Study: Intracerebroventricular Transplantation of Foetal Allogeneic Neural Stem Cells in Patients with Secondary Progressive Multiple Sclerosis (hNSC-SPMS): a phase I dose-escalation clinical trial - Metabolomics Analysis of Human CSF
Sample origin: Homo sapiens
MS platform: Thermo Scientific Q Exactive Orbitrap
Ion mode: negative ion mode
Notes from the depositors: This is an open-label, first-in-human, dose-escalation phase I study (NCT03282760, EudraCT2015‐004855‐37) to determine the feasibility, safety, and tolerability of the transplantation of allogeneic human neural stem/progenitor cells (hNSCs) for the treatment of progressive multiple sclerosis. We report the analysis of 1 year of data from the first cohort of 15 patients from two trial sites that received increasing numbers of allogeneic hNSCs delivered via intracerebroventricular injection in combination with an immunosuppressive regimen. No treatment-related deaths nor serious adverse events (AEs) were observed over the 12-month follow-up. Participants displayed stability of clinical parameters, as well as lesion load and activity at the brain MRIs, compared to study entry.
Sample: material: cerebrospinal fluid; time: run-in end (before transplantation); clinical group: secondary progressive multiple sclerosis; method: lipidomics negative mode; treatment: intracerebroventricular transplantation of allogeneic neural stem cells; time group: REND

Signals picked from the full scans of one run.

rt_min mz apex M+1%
0.94 167.118 1.2e4 -
0.94 208.098 1.1e4 -
0.94 265.167 9.0e3 -
0.94 307.178 8.1e3 -
0.95 302.162 9.3e3 -
0.95 299.151 8.7e3 -
0.95 253.866 7.5e3 -
0.95 290.162 6.5e3 -
0.96 237.871 1.4e4 -
0.96 174.001 1.4e4 -
0.96 231.114 9.2e3 -
0.96 201.124 8.7e3 -
0.96 271.167 8.1e3 -
0.96 231.143 6.3e3 -
0.96 466.112 8.4e3 -
0.96 187.108 8.0e3 -
0.96 200.093 7.0e3 -
0.97 137.035 9.0e3 -
0.97 524.136 6.9e3 -
0.97 214.189 6.5e3 -
0.98 212.093 8.7e3 -
0.98 188.010 1.0e4 -
0.98 447.082 9.5e3 -
0.98 195.138 9.4e3 -
0.98 345.016 8.5e3 -
0.98 288.147 7.7e3 -
0.99 236.870 9.3e3 -
0.99 189.979 7.7e3 -
0.99 245.130 7.6e3 -
1.00 163.050 7.8e3 -
1.01 202.144 7.4e3 -
1.01 498.094 1.0e4 -
1.01 238.892 9.7e3 -
1.01 291.183 6.8e3 -
1.01 156.077 6.6e3 -
1.01 183.067 6.6e3 -
1.02 255.055 1.4e4 -
1.02 282.183 1.0e4 -
1.03 319.034 5.5e4 -
1.03 399.040 1.1e4 -
1.03 257.176 8.4e3 -
1.03 277.156 8.2e3 -
1.03 282.995 7.9e3 -
1.03 149.060 7.6e3 -
1.03 136.039 6.8e3 -
1.04 318.036 7.6e4 -
1.04 226.987 4.0e4 -
1.04 377.058 2.1e4 -
1.04 231.134 1.5e4 -
1.04 239.871 9.0e3 -
1.04 229.144 8.4e3 -
1.04 353.014 7.3e3 -
1.04 255.197 2.0e4 -
1.04 129.055 7.3e3 -
1.05 237.993 9.8e3 -
1.05 524.136 7.9e3 -
1.05 218.999 6.9e3 -
1.06 159.014 2.9e4 -
1.06 141.052 8.4e3 -
1.07 281.151 1.5e4 -
1.07 316.979 9.7e3 -
1.07 316.057 1.4e4 -
1.07 256.866 1.1e4 -
1.07 183.102 1.0e4 -
1.08 216.124 1.9e4 -
1.08 194.981 9.5e3 -
1.08 201.061 2.1e4 -
1.08 345.034 1.6e4 -
1.08 282.146 1.1e4 -
1.09 181.098 9.4e4 -
1.09 190.098 8.5e4 -
1.09 207.113 6.4e4 -
1.09 248.140 6.2e4 -
1.09 275.152 3.5e4 -
1.09 191.118 1.8e4 -
1.09 161.082 1.4e4 -
1.10 238.671 1.2e5 -
1.10 223.676 5.7e4 -
1.10 224.671 3.4e4 -
1.10 257.151 2.7e4 -
1.10 183.077 2.4e4 -
1.10 142.086 1.8e4 -
1.10 192.102 1.7e4 -
1.10 267.135 1.4e4 -
1.10 184.009 1.4e4 -
1.10 165.085 1.3e4 -
1.11 157.122 6.7e4 -
1.11 225.124 3.9e4 -
1.11 197.093 3.9e4 -
1.11 323.047 3.8e4 -
1.11 175.087 3.4e4 -
1.11 171.113 3.4e4 -
1.11 745.138 3.2e4 -
1.11 253.217 2.8e4 -
1.11 177.066 2.7e4 -
1.11 265.156 2.7e4 -
1.11 241.156 2.2e4 -
1.11 212.140 2.0e4 -
1.11 201.322 1.9e4 -
1.11 202.903 1.9e4 -
1.11 397.945 1.8e4 -
1.11 178.061 1.7e4 -
1.11 187.108 1.5e4 -
1.11 142.050 1.1e4 -
1.12 321.062 1.0e5 -
1.12 222.934 8.6e4 -
1.12 261.042 7.9e4 -
1.12 158.975 7.2e4 -
1.12 221.049 5.6e4 -
1.12 194.905 4.0e4 -
1.12 224.676 3.3e4 -
1.12 400.945 3.3e4 -
1.12 297.244 2.3e4 -
1.12 235.979 2.3e4 -
1.12 200.082 2.3e4 -
1.12 238.156 2.3e4 -
1.12 322.177 2.2e4 -
1.12 306.182 2.2e4 -
1.12 237.043 1.7e4 -
1.12 382.949 1.7e4 -
1.12 301.167 1.7e4 -
1.12 126.055 1.6e4 -
1.12 310.178 1.5e4 -
1.12 396.944 1.3e4 -
1.12 149.071 9.6e4 -
1.12 238.677 8.9e4 -
1.12 162.892 6.5e4 -
1.12 154.086 5.9e4 -
1.12 322.051 4.0e4 -
1.12 223.681 3.9e4 -
1.12 192.077 3.0e4 -
1.12 236.104 2.5e4 -
1.12 239.161 2.1e4 -
1.12 270.146 2.1e4 -
1.12 269.013 2.1e4 -
1.12 398.944 2.1e4 -
1.12 210.113 2.1e4 -
1.12 194.118 1.9e4 -
1.12 173.118 1.8e4 -
1.12 157.061 1.7e4 -
1.12 156.102 1.6e4 -
1.12 168.002 1.6e4 -
1.12 399.945 1.5e4 -
1.12 154.106 1.5e4 -
1.12 169.086 1.2e4 -
1.12 165.077 1.2e4 -
1.12 133.076 1.2e4 -
1.13 209.129 6.9e4 -
1.13 193.098 5.6e4 -
1.13 233.129 2.5e4 -
1.13 281.249 2.4e4 -
1.13 280.167 2.2e4 -
1.13 195.077 1.9e4 -
1.13 268.167 1.7e4 -
1.13 295.166 1.5e4 -
1.13 170.071 1.2e4 -
1.13 188.009 1.0e4 -
1.14 239.140 3.6e4 -
1.14 245.140 2.1e4 -
1.14 202.108 1.5e4 -
1.14 159.938 1.4e4 -
1.14 158.035 1.1e4 -
1.14 137.071 1.0e5 -
1.14 151.087 5.3e4 -
1.14 138.055 3.8e4 -
1.14 275.114 3.6e4 -
1.14 158.081 3.2e4 -
1.14 228.124 2.8e4 -
1.14 150.055 2.3e4 -
1.14 194.081 2.1e4 -
1.14 150.012 1.8e4 -
1.14 322.063 1.7e4 -
1.14 288.182 1.6e4 -
1.14 387.026 1.1e4 -
1.14 134.046 1.0e4 -
1.15 183.113 1.0e5 -
1.15 164.082 8.9e4 -
1.15 195.113 7.7e4 -
1.15 169.097 6.9e4 -
1.15 223.119 6.7e4 -
1.15 222.124 6.4e4 -
1.15 135.055 3.5e4 -
1.15 168.113 2.1e4 -
1.15 189.007 1.6e4 -
1.15 182.101 1.3e4 -
1.15 134.071 1.1e4 -
1.15 130.086 1.1e4 -
1.16 150.066 9.1e4 -
1.16 157.035 4.8e4 -
1.16 261.136 2.6e4 -
1.16 142.050 1.4e4 -
1.16 141.052 1.1e4 -
1.16 149.060 1.1e4 -
1.16 191.019 1.0e4 -
1.16 153.102 9.2e4 -
1.16 140.071 6.2e4 14
1.16 299.051 2.5e4 -
1.16 228.205 2.3e4 -
1.16 136.050 1.5e4 -
1.17 212.075 1.9e4 -
1.17 167.090 1.8e4 -
1.17 174.001 1.7e4 -
1.17 171.077 1.6e4 -
1.17 191.128 1.3e4 -
1.17 184.134 1.1e4 -
1.18 174.113 2.3e4 -
1.18 238.120 2.1e4 -
1.18 160.934 1.7e4 -
1.18 595.100 1.6e4 -
1.18 143.081 1.6e4 -
1.18 167.118 1.5e4 -
1.18 160.051 1.5e4 -
1.18 155.060 1.2e4 -
1.18 301.006 3.2e4 -
1.18 447.065 2.1e4 -
1.18 322.177 1.8e4 -
1.18 308.162 1.8e4 -
1.18 375.043 1.6e4 -
1.18 240.870 1.4e4 -
1.18 277.167 1.4e4 -
1.18 130.065 1.0e4 -
1.18 128.034 9.4e3 -
1.18 129.054 9.0e3 -
1.18 151.069 8.0e3 -
1.19 223.124 2.0e4 -
1.19 447.034 1.4e4 -
1.19 183.138 1.1e4 -
1.19 184.108 1.1e4 -
1.19 184.117 1.1e4 -
1.19 135.019 7.1e3 -
1.20 255.172 1.5e4 -
1.20 233.105 1.2e4 -
1.20 162.019 1.1e4 -
1.20 198.905 1.6e4 -
1.20 185.129 1.3e4 -
1.21 137.071 9.4e4 -
1.21 196.097 2.0e4 -
1.21 270.215 1.8e4 -
1.21 135.044 1.5e4 -
1.21 165.085 7.7e3 -
1.22 203.904 1.7e4 -
1.22 301.167 1.6e4 -
1.22 184.009 1.5e4 -
1.22 441.017 9.2e3 -
1.23 222.684 1.0e5 -
1.23 143.045 6.4e4 -
1.23 151.086 4.8e4 -
1.23 498.093 1.4e4 -
1.24 237.124 2.4e4 -
1.24 285.027 2.0e4 -
1.24 176.092 1.1e4 -
1.24 200.728 1.0e4 -
1.24 204.940 9.0e3 -
1.24 171.019 1.7e4 -
1.24 327.193 1.4e4 -
1.24 175.133 1.2e4 -
1.25 223.379 7.9e4 -
1.25 146.965 5.7e4 -
1.25 254.151 1.4e4 -
1.25 189.124 1.4e4 -
1.26 226.007 3.1e4 -
1.26 399.040 1.8e4 -
1.26 249.124 1.6e4 -
1.26 218.094 1.5e4 -
1.26 292.167 1.4e4 -
1.26 447.082 1.2e4 -
1.26 199.098 1.1e4 -
1.26 219.113 2.9e4 -
1.26 145.076 1.6e4 -
1.26 134.060 1.5e4 -
1.26 182.101 1.1e4 -
1.26 158.071 6.7e3 -
1.27 137.071 9.1e4 -
1.27 177.102 3.8e4 -
1.27 269.013 1.9e4 -
1.27 235.978 1.8e4 -
1.27 320.033 1.6e4 -
1.27 195.077 1.5e4 -
1.27 147.066 1.3e4 -
1.27 129.091 1.1e4 -
1.27 160.087 9.0e3 -
1.28 167.082 5.8e4 -
1.28 148.076 4.1e4 -
1.28 238.120 1.6e4 -
1.28 187.108 1.2e4 -
1.28 281.187 1.0e4 -
1.28 394.947 8.1e3 -
1.28 164.082 8.2e4 -
1.28 431.123 2.1e4 -
1.28 279.172 1.9e4 -
1.28 154.106 1.5e4 -
1.28 200.092 1.3e4 -
1.29 150.066 9.0e4 -
1.29 149.071 8.3e4 -
1.29 140.071 7.8e4 -
1.29 163.087 6.8e4 -
1.29 169.097 6.6e4 -
1.29 211.108 6.4e4 -
1.29 158.938 3.2e4 -
1.29 238.969 2.4e4 -
1.29 305.023 2.2e4 -
1.29 294.183 1.9e4 -
1.29 281.151 1.9e4 -
1.29 192.102 1.5e4 -
1.29 221.104 1.3e4 -
1.30 137.071 1.0e5 -
1.30 211.133 2.4e4 -
1.30 166.061 1.4e4 -
1.30 374.992 1.4e4 -
1.30 160.051 1.3e4 -
1.30 134.046 1.0e4 -
1.30 170.072 1.0e4 -
1.30 157.122 6.9e4 -
1.30 301.144 1.6e4 -
1.30 214.098 1.4e4 -
1.30 149.060 1.2e4 -
1.30 171.077 9.2e3 -
1.30 146.024 8.1e3 -
1.31 238.672 1.3e5 -
1.31 223.677 6.5e4 -
1.31 186.113 2.8e4 -
1.31 223.108 2.2e4 -
1.31 288.181 2.0e4 -
1.31 188.009 1.3e4 -
1.31 164.090 1.1e4 -
1.32 224.671 3.6e4 -
1.32 165.102 2.9e4 -
1.32 267.171 2.8e4 -
1.32 245.151 2.2e4 -
1.32 222.318 2.1e4 -
1.32 299.051 2.0e4 -
1.32 447.065 1.9e4 -
1.32 144.102 1.6e4 -
1.32 242.140 1.5e4 -
1.32 170.093 1.4e4 -
1.32 226.120 1.3e4 -
1.32 146.081 1.1e4 -
1.32 197.154 1.1e4 -
1.32 141.052 1.0e4 -
1.32 154.061 9.9e3 -
1.32 238.678 6.8e4 -
1.32 201.322 1.6e4 -
1.32 278.151 1.6e4 -
1.32 184.108 1.2e4 -
1.33 179.101 1.8e4 -
1.33 508.121 1.6e4 -
1.33 447.082 1.6e4 -
1.33 360.016 1.5e4 -
1.33 183.138 1.2e4 -
1.33 133.076 1.2e4 -
1.33 149.079 1.0e4 -
1.34 182.118 1.9e4 -
1.34 308.162 1.8e4 -
1.34 267.135 1.6e4 -
1.34 183.102 1.5e4 -
1.34 284.030 1.4e4 -
1.34 175.133 1.2e4 -
1.34 343.037 7.1e4 -
1.34 167.082 6.6e4 -
1.34 447.134 6.2e4 -
1.34 239.161 2.6e4 -
1.34 144.065 2.3e4 -
1.34 179.118 1.7e4 -
1.34 185.082 1.2e4 -
1.34 167.070 1.0e4 -
1.35 158.974 1.0e5 -
1.35 137.071 9.9e4 -
1.35 206.129 2.1e4 -
1.35 201.904 1.6e4 -
1.35 134.046 1.4e4 -
1.35 187.097 1.3e4 -
1.36 150.066 9.8e4 13
1.36 153.102 8.5e4 -
1.36 146.965 6.0e4 -
1.36 139.087 3.7e4 -
1.36 223.133 3.6e4 -
1.36 284.162 3.5e4 -
1.36 253.156 2.3e4 -
1.36 225.160 2.2e4 -
1.36 229.110 1.9e4 -
1.36 135.044 1.5e4 -
1.36 403.053 1.5e4 -
1.36 202.987 6.6e4 -
1.36 170.118 6.2e4 -
1.36 222.933 5.8e4 -
1.36 148.076 5.4e4 -
1.36 255.055 3.1e4 -
1.36 270.147 2.6e4 -
1.36 263.152 2.4e4 -
1.36 353.014 1.8e4 -
1.36 216.123 1.6e4 -
1.36 138.066 1.3e4 -
1.36 141.074 9.8e3 -
1.37 226.987 8.7e4 -
1.37 238.990 2.3e4 -
1.37 209.067 1.7e4 -
1.37 175.061 1.5e4 -
1.37 257.239 1.4e4 -
1.38 150.066 8.3e4 -
1.38 156.102 2.2e4 -
